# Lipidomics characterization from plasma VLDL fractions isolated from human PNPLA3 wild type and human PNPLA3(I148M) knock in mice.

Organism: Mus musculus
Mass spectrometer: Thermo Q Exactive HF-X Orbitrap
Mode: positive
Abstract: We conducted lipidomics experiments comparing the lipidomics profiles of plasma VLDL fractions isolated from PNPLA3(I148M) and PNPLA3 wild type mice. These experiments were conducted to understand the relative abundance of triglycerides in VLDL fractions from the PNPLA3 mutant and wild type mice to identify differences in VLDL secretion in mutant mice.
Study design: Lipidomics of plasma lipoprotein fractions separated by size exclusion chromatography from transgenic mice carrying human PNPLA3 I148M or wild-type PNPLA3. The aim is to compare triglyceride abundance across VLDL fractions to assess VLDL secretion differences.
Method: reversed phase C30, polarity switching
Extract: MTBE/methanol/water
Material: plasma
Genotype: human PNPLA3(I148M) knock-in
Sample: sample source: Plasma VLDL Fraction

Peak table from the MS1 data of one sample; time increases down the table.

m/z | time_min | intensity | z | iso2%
577.570 | 24.40 | 2.0e5 | - | -
522.509 | 24.40 | 1.6e5 | - | -
339.250 | 24.40 | 1.5e5 | - | -
214.180 | 24.40 | 1.5e5 | - | -
282.192 | 24.40 | 1.4e5 | - | -
740.578 | 24.42 | 2.5e5 | - | -
719.650 | 24.42 | 2.2e5 | - | -
204.160 | 24.42 | 2.1e5 | - | -
875.756 | 24.42 | 1.6e5 | - | -
354.285 | 24.42 | 1.6e5 | - | -
600.469 | 24.42 | 1.4e5 | - | -
261.196 | 24.43 | 1.9e5 | - | -
297.192 | 24.43 | 1.7e5 | - | -
201.160 | 24.45 | 3.4e5 | - | -
207.149 | 24.45 | 2.0e5 | - | -
258.156 | 24.45 | 1.9e5 | - | -
228.146 | 24.45 | 1.5e5 | - | -
440.314 | 24.45 | 1.4e5 | - | -
453.325 | 24.46 | 1.4e5 | - | -
990.866 | 24.47 | 2.0e5 | - | -
477.478 | 24.47 | 1.6e5 | - | -
714.660 | 24.47 | 1.3e5 | - | -
638.628 | 24.49 | 1.6e5 | - | -
211.097 | 24.49 | 1.4e5 | - | -
518.260 | 24.50 | 2.6e5 | - | -
365.192 | 24.50 | 2.1e5 | - | -
275.147 | 24.50 | 1.9e5 | - | -
249.133 | 24.50 | 1.7e5 | - | -
494.478 | 24.50 | 1.5e5 | - | -
1044.032 | 24.50 | 1.4e5 | - | -
509.475 | 24.50 | 1.3e5 | - | -
225.207 | 24.50 | 1.3e5 | - | -
556.443 | 24.52 | 2.3e5 | - | -
421.352 | 24.52 | 2.1e5 | - | -
452.358 | 24.52 | 1.8e5 | - | -
222.172 | 24.52 | 1.6e5 | - | -
329.245 | 24.52 | 1.5e5 | - | -
1013.995 | 24.52 | 1.3e5 | - | -
573.901 | 24.53 | 2.1e5 | - | -
217.120 | 24.53 | 1.6e5 | - | -
475.394 | 24.53 | 1.3e5 | - | -
367.171 | 24.55 | 1.3e5 | - | -
744.674 | 24.56 | 2.1e5 | - | -
279.106 | 24.58 | 4.5e5 | - | -
443.183 | 24.58 | 4.3e5 | - | -
859.762 | 24.58 | 1.7e5 | - | -
524.367 | 24.58 | 1.7e5 | - | -
332.149 | 24.58 | 1.5e5 | - | -
1007.865 | 24.59 | 4.2e5 | - | -
259.140 | 24.59 | 2.4e5 | - | -
757.693 | 24.59 | 2.2e5 | - | -
261.242 | 24.59 | 2.1e5 | - | -
735.638 | 24.59 | 2.0e5 | - | -
259.152 | 24.59 | 1.8e5 | - | -
281.172 | 24.59 | 1.7e5 | - | -
1071.941 | 24.59 | 1.6e5 | - | -
709.614 | 24.61 | 5.6e5 | - | -
546.286 | 24.61 | 4.7e5 | - | -
659.604 | 24.61 | 2.4e5 | - | -
228.146 | 24.61 | 1.6e5 | - | -
271.176 | 24.61 | 1.6e5 | - | -
327.301 | 24.61 | 1.5e5 | - | -
354.285 | 24.61 | 1.4e5 | - | -
549.539 | 24.62 | 2.1e5 | - | -
209.165 | 24.62 | 1.6e5 | - | -
466.376 | 24.62 | 1.4e5 | - | -
420.332 | 24.62 | 1.3e5 | - | -
265.127 | 24.63 | 2.4e5 | - | -
215.176 | 24.63 | 2.1e5 | - | -
408.332 | 24.63 | 1.9e5 | - | -
453.398 | 24.63 | 1.8e5 | - | -
685.436 | 24.65 | 3.4e5 | - | -
761.671 | 24.65 | 3.3e5 | - | -
518.260 | 24.65 | 1.9e5 | - | -
211.144 | 24.65 | 1.6e5 | - | -
293.172 | 24.65 | 1.5e5 | - | -
407.335 | 24.65 | 1.5e5 | - | -
341.230 | 24.65 | 1.5e5 | - | -
667.663 | 24.66 | 1.8e5 | - | -
571.462 | 24.66 | 1.7e5 | - | -
365.155 | 24.66 | 1.4e5 | - | -
361.233 | 24.66 | 1.4e5 | - | -
243.091 | 24.66 | 1.3e5 | - | -
293.197 | 24.68 | 1.8e5 | - | -
444.324 | 24.69 | 2.2e5 | - | -
214.180 | 24.69 | 1.9e5 | - | -
384.347 | 24.69 | 1.7e5 | - | -
730.657 | 24.69 | 1.6e5 | - | -
278.160 | 24.71 | 1.9e5 | - | -
214.217 | 24.71 | 1.8e5 | - | -
430.364 | 24.71 | 1.8e5 | - | -
250.130 | 24.71 | 1.3e5 | - | -
669.629 | 24.72 | 2.0e5 | - | -
686.440 | 24.72 | 1.9e5 | - | -
453.326 | 24.72 | 1.7e5 | - | -
225.207 | 24.72 | 1.4e5 | - | -
437.194 | 24.74 | 3.2e5 | - | -
989.863 | 24.74 | 2.6e5 | - | -
831.710 | 24.74 | 1.8e5 | - | -
288.130 | 24.74 | 1.7e5 | - | -
222.135 | 24.74 | 1.7e5 | - | -
279.158 | 24.74 | 1.5e5 | - | -
222.171 | 24.74 | 1.4e5 | - | -
766.718 | 24.75 | 2.9e5 | - | -
1077.161 | 24.75 | 1.9e5 | - | -
440.314 | 24.75 | 1.8e5 | - | -
272.186 | 24.75 | 1.7e5 | - | -
278.269 | 24.75 | 1.6e5 | - | -
252.145 | 24.75 | 1.3e5 | - | -
769.694 | 24.77 | 1.9e5 | - | -
212.176 | 24.77 | 1.7e5 | - | -
297.192 | 24.77 | 1.4e5 | - | -
357.152 | 24.77 | 1.3e5 | - | -
351.214 | 24.78 | 1.5e5 | - | -
329.245 | 24.78 | 1.5e5 | - | -
378.321 | 24.79 | 1.9e5 | - | -
279.144 | 24.81 | 2.2e5 | - | -
791.690 | 24.81 | 1.6e5 | - | -
295.151 | 24.81 | 1.5e5 | - | -
751.633 | 24.82 | 2.4e5 | - | -
875.756 | 24.82 | 2.0e5 | - | -
496.385 | 24.82 | 1.7e5 | - | -
211.144 | 24.82 | 1.4e5 | - | -
469.393 | 24.84 | 1.9e5 | - | -
830.710 | 24.84 | 1.8e5 | - | -
229.105 | 24.84 | 1.7e5 | - | -
565.537 | 24.84 | 1.6e5 | - | -
419.315 | 24.84 | 1.6e5 | - | -
224.150 | 24.84 | 1.6e5 | - | -
216.146 | 24.84 | 1.6e5 | - | -
338.217 | 24.85 | 2.0e5 | - | -
329.157 | 24.85 | 1.9e5 | - | -
302.234 | 24.85 | 1.6e5 | - | -
367.171 | 24.85 | 1.4e5 | - | -
242.125 | 24.85 | 1.3e5 | - | -
276.157 | 24.87 | 1.6e5 | - | -
332.149 | 24.87 | 1.5e5 | - | -
357.152 | 24.87 | 1.4e5 | - | -
305.157 | 24.88 | 2.0e5 | - | -
730.657 | 24.88 | 1.7e5 | - | -
815.717 | 24.88 | 1.5e5 | - | -
1098.089 | 24.90 | 4.1e5 | - | -
304.121 | 24.90 | 2.1e5 | - | -
1072.063 | 24.90 | 1.9e5 | - | -
537.506 | 24.90 | 1.6e5 | - | -
215.079 | 24.91 | 4.8e5 | - | -
269.065 | 24.91 | 4.2e5 | - | -
770.690 | 24.93 | 3.6e5 | - | -
311.256 | 24.93 | 2.1e5 | - | -
235.192 | 24.93 | 1.5e5 | - | -
230.175 | 24.93 | 1.4e5 | - | -
409.312 | 24.94 | 4.1e5 | - | -
266.173 | 24.94 | 3.1e5 | - | -
814.715 | 24.94 | 2.8e5 | - | -
270.142 | 24.94 | 2.4e5 | - | -
252.145 | 24.94 | 1.9e5 | - | -
547.289 | 24.94 | 1.7e5 | - | -
1071.939 | 24.94 | 1.4e5 | - | -
722.590 | 24.96 | 5.5e5 | - | -
1155.156 | 24.96 | 2.6e5 | - | -
252.181 | 24.96 | 2.0e5 | - | -
343.246 | 24.96 | 1.9e5 | - | -
1183.186 | 24.96 | 1.6e5 | - | -
235.118 | 24.96 | 1.6e5 | - | -
211.097 | 24.96 | 1.5e5 | - | -
323.219 | 24.96 | 1.5e5 | - | -
483.272 | 24.97 | 2.1e5 | - | -
577.569 | 24.97 | 1.6e5 | - | -
323.244 | 24.97 | 1.4e5 | - | -
226.138 | 24.97 | 1.3e5 | - | -
325.260 | 24.97 | 1.3e5 | - | -
248.124 | 24.98 | 2.5e5 | - | -
432.281 | 24.98 | 2.1e5 | - | -
509.475 | 24.98 | 1.6e5 | - | -
341.157 | 25.00 | 2.0e5 | - | -
452.358 | 25.00 | 1.8e5 | - | -
224.150 | 25.00 | 1.7e5 | - | -
251.125 | 25.00 | 1.5e5 | - | -
339.139 | 25.01 | 5.3e5 | - | -
219.145 | 25.01 | 2.8e5 | - | -
231.120 | 25.01 | 2.6e5 | - | -
294.155 | 25.03 | 2.1e5 | - | -
453.325 | 25.03 | 1.8e5 | - | -
270.156 | 25.03 | 1.7e5 | - | -
271.176 | 25.03 | 1.4e5 | - | -
533.541 | 25.04 | 1.9e5 | - | -
281.234 | 25.04 | 1.6e5 | - | -
453.398 | 25.04 | 1.6e5 | - | -
1100.095 | 25.04 | 1.4e5 | - | -
211.144 | 25.06 | 1.7e5 | - | -
259.152 | 25.07 | 1.8e5 | - | -
969.890 | 25.07 | 1.6e5 | - | -
407.335 | 25.09 | 1.6e5 | - | -
321.167 | 25.09 | 1.4e5 | - | -
329.245 | 25.09 | 1.3e5 | - | -
686.440 | 25.10 | 2.5e5 | - | -
301.126 | 25.10 | 1.9e5 | - | -
278.269 | 25.10 | 1.8e5 | - | -
210.085 | 25.10 | 1.8e5 | - | -
815.717 | 25.10 | 1.8e5 | - | -
212.140 | 25.10 | 1.6e5 | - | -
288.130 | 25.10 | 1.5e5 | - | -
305.157 | 25.10 | 1.3e5 | - | -
875.756 | 25.12 | 1.9e5 | - | -
384.347 | 25.12 | 1.8e5 | - | -
309.154 | 25.12 | 1.5e5 | - | -
705.591 | 25.13 | 2.6e5 | - | -
286.238 | 25.13 | 2.1e5 | - | -
354.285 | 25.13 | 1.7e5 | - | -
229.105 | 25.13 | 1.4e5 | - | -
551.241 | 25.14 | 3.5e5 | - | -
769.693 | 25.14 | 2.2e5 | - | -
282.192 | 25.14 | 1.3e5 | - | -
287.147 | 25.16 | 2.8e5 | - | -
743.678 | 25.16 | 1.9e5 | - | -
990.867 | 25.16 | 1.8e5 | - | -
257.136 | 25.16 | 1.7e5 | - | -
275.147 | 25.16 | 1.7e5 | - | -
757.693 | 25.16 | 1.4e5 | - | -
299.110 | 25.17 | 4.7e5 | - | -
413.266 | 25.17 | 4.3e5 | - | -
272.155 | 25.17 | 3.4e5 | - | -
986.891 | 25.17 | 3.3e5 | - | -
313.117 | 25.17 | 2.6e5 | - | -
518.260 | 25.17 | 1.9e5 | - | -
251.223 | 25.17 | 1.4e5 | - | -
549.482 | 25.17 | 1.3e5 | - | -
272.186 | 25.19 | 1.9e5 | - | -
547.289 | 25.19 | 1.6e5 | - | -
591.566 | 25.20 | 1.4e5 | - | -
309.167 | 25.20 | 1.4e5 | - | -
341.266 | 25.22 | 4.8e5 | - | -
207.085 | 25.22 | 4.0e5 | - | -
668.618 | 25.22 | 2.1e5 | - | -
421.352 | 25.22 | 1.9e5 | - | -
1044.031 | 25.22 | 1.6e5 | - | -
830.710 | 25.22 | 1.6e5 | - | -
430.364 | 25.22 | 1.5e5 | - | -
245.136 | 25.23 | 2.1e5 | - | -
658.511 | 25.23 | 1.9e5 | - | -
1100.094 | 25.23 | 1.8e5 | - | -
686.440 | 25.23 | 1.7e5 | - | -
533.541 | 25.23 | 1.6e5 | - | -
787.688 | 25.25 | 2.6e5 | - | -
791.690 | 25.25 | 1.5e5 | - | -
509.475 | 25.25 | 1.3e5 | - | -
297.122 | 25.28 | 4.5e5 | - | -
369.298 | 25.28 | 2.6e5 | - | -
220.106 | 25.28 | 1.7e5 | - | -
263.125 | 25.29 | 3.9e5 | - | -
425.287 | 25.29 | 2.3e5 | - | -
261.196 | 25.29 | 2.1e5 | - | -
325.260 | 25.29 | 1.4e5 | - | -
248.112 | 25.30 | 2.5e5 | - | -
343.224 | 25.30 | 2.4e5 | - | -
231.145 | 25.32 | 5.6e5 | - | -
214.130 | 25.32 | 5.2e5 | - | -
261.131 | 25.32 | 5.1e5 | - | -
229.166 | 25.32 | 4.4e5 | - | -
385.293 | 25.32 | 3.2e5 | - | -
249.134 | 25.32 | 3.0e5 | - | -
331.209 | 25.32 | 2.9e5 | - | -
281.160 | 25.32 | 2.8e5 | - | -
289.238 | 25.32 | 2.4e5 | - | -
212.176 | 25.32 | 2.3e5 | - | -
255.145 | 25.32 | 2.3e5 | - | -
305.157 | 25.32 | 2.3e5 | - | -
251.125 | 25.32 | 2.0e5 | - | -
226.191 | 25.33 | 6.5e5 | - | -
311.144 | 25.33 | 6.4e5 | - | -
241.096 | 25.33 | 6.3e5 | - | -
295.249 | 25.33 | 6.3e5 | - | -
415.303 | 25.33 | 6.2e5 | - | -
277.239 | 25.33 | 6.0e5 | - | -
255.075 | 25.33 | 5.7e5 | - | -
361.233 | 25.33 | 5.4e5 | - | -
260.135 | 25.33 | 5.2e5 | - | -
279.182 | 25.33 | 4.9e5 | - | -
283.176 | 25.33 | 4.7e5 | - | -
443.335 | 25.33 | 4.4e5 | - | -
221.101 | 25.33 | 4.4e5 | - | -
317.157 | 25.33 | 4.3e5 | - | -
244.140 | 25.33 | 4.3e5 | - | -
224.176 | 25.33 | 4.2e5 | - | -
243.145 | 25.33 | 4.2e5 | - | -
295.213 | 25.33 | 4.1e5 | - | -
258.156 | 25.33 | 3.9e5 | - | -
267.156 | 25.33 | 3.9e5 | - | -
210.160 | 25.33 | 3.6e5 | - | -
282.117 | 25.33 | 3.6e5 | - | -
235.119 | 25.33 | 3.5e5 | - | -
296.133 | 25.33 | 3.4e5 | - | -
240.108 | 25.33 | 3.3e5 | - | -
330.188 | 25.33 | 3.2e5 | - | -
271.176 | 25.33 | 2.9e5 | - | -
293.270 | 25.33 | 2.9e5 | - | -
341.230 | 25.33 | 2.8e5 | - | -
280.139 | 25.33 | 2.8e5 | - | -
243.091 | 25.33 | 2.7e5 | - | -
457.277 | 25.33 | 2.7e5 | - | -
307.213 | 25.33 | 2.7e5 | - | -
247.078 | 25.33 | 2.6e5 | - | -
263.149 | 25.33 | 2.6e5 | - | -
316.173 | 25.33 | 2.6e5 | - | -
291.254 | 25.33 | 2.4e5 | - | -
297.192 | 25.33 | 2.4e5 | - | -
498.901 | 25.33 | 2.4e5 | - | -
311.208 | 25.33 | 2.3e5 | - | -
208.144 | 25.33 | 2.3e5 | - | -
429.319 | 25.33 | 2.3e5 | - | -
243.182 | 25.35 | 5.9e5 | - | -
313.162 | 25.35 | 5.7e5 | - | -
248.151 | 25.35 | 4.1e5 | - | -
254.124 | 25.35 | 4.1e5 | - | -
276.145 | 25.35 | 3.7e5 | - | -
231.135 | 25.35 | 3.6e5 | - | -
365.229 | 25.35 | 3.4e5 | - | -
293.197 | 25.35 | 3.1e5 | - | -
335.182 | 25.35 | 3.0e5 | - | -
220.119 | 25.35 | 2.8e5 | - | -
296.171 | 25.35 | 2.6e5 | - | -
218.126 | 25.35 | 2.6e5 | - | -
276.157 | 25.35 | 2.5e5 | - | -
282.192 | 25.35 | 2.4e5 | - | -
363.250 | 25.35 | 2.3e5 | - | -
263.223 | 25.35 | 2.3e5 | - | -
321.192 | 25.35 | 2.2e5 | - | -
335.144 | 25.35 | 2.2e5 | - | -
285.192 | 25.35 | 2.2e5 | - | -
279.144 | 25.35 | 2.2e5 | - | -
311.244 | 25.35 | 1.9e5 | - | -
255.181 | 25.36 | 6.4e5 | - | -
226.130 | 25.36 | 6.1e5 | - | -
349.234 | 25.36 | 5.6e5 | - | -
277.140 | 25.36 | 5.5e5 | - | -
289.161 | 25.36 | 5.5e5 | - | -
263.187 | 25.36 | 5.4e5 | - | -
269.197 | 25.36 | 5.2e5 | - | -
362.926 | 25.36 | 5.1e5 | - | -
282.156 | 25.36 | 5.0e5 | - | -
270.156 | 25.36 | 4.6e5 | - | -
430.914 | 25.36 | 4.2e5 | - | -
267.145 | 25.36 | 4.2e5 | - | -
295.151 | 25.36 | 3.9e5 | - | -
295.956 | 25.36 | 3.8e5 | - | -
249.207 | 25.36 | 3.6e5 | - | -
278.198 | 25.36 | 3.4e5 | - | -
401.226 | 25.36 | 3.4e5 | - | -
381.224 | 25.36 | 3.2e5 | - | -
307.176 | 25.36 | 3.2e5 | - | -
241.070 | 25.36 | 3.2e5 | - | -
329.157 | 25.36 | 3.0e5 | - | -
392.994 | 25.36 | 2.9e5 | - | -
261.171 | 25.36 | 2.9e5 | - | -
212.114 | 25.36 | 2.9e5 | - | -
277.166 | 25.36 | 2.8e5 | - | -
324.178 | 25.36 | 2.7e5 | - | -
256.140 | 25.36 | 2.6e5 | - | -
399.210 | 25.36 | 2.5e5 | - | -
322.162 | 25.36 | 2.5e5 | - | -
247.192 | 25.36 | 2.4e5 | - | -
303.254 | 25.36 | 2.4e5 | - | -
305.197 | 25.36 | 2.3e5 | - | -
280.213 | 25.36 | 2.3e5 | - | -
277.069 | 25.36 | 2.2e5 | - | -
373.307 | 25.36 | 2.2e5 | - | -
391.245 | 25.36 | 2.2e5 | - | -
395.240 | 25.36 | 2.2e5 | - | -
383.215 | 25.36 | 2.0e5 | - | -
340.932 | 25.36 | 2.0e5 | - | -
252.109 | 25.36 | 1.9e5 | - | -
365.155 | 25.36 | 1.9e5 | - | -
262.166 | 25.36 | 1.9e5 | - | -
349.160 | 25.36 | 1.9e5 | - | -
365.266 | 25.36 | 1.7e5 | - | -
363.225 | 25.38 | 6.4e5 | - | -
257.161 | 25.38 | 6.4e5 | - | -
288.922 | 25.38 | 6.2e5 | - | -
367.209 | 25.38 | 6.1e5 | - | -
413.226 | 25.38 | 5.9e5 | - | -
212.151 | 25.38 | 5.9e5 | - | -
351.214 | 25.38 | 5.6e5 | - | -
252.182 | 25.38 | 5.5e5 | - | -
425.226 | 25.38 | 5.3e5 | - | -
355.209 | 25.38 | 5.2e5 | - | -
429.221 | 25.38 | 5.0e5 | - | -
455.236 | 25.38 | 4.9e5 | - | -
222.135 | 25.38 | 4.7e5 | - | -
213.110 | 25.38 | 4.7e5 | - | -
272.944 | 25.38 | 4.6e5 | - | -
210.135 | 25.38 | 4.0e5 | - | -
441.221 | 25.38 | 4.0e5 | - | -
220.935 | 25.38 | 3.8e5 | - | -
365.193 | 25.38 | 3.8e5 | - | -
274.151 | 25.38 | 3.6e5 | - | -
307.150 | 25.38 | 3.5e5 | - | -
219.124 | 25.38 | 3.5e5 | - | -
247.155 | 25.38 | 3.5e5 | - | -
354.188 | 25.38 | 3.5e5 | - | -
266.124 | 25.38 | 3.5e5 | - | -
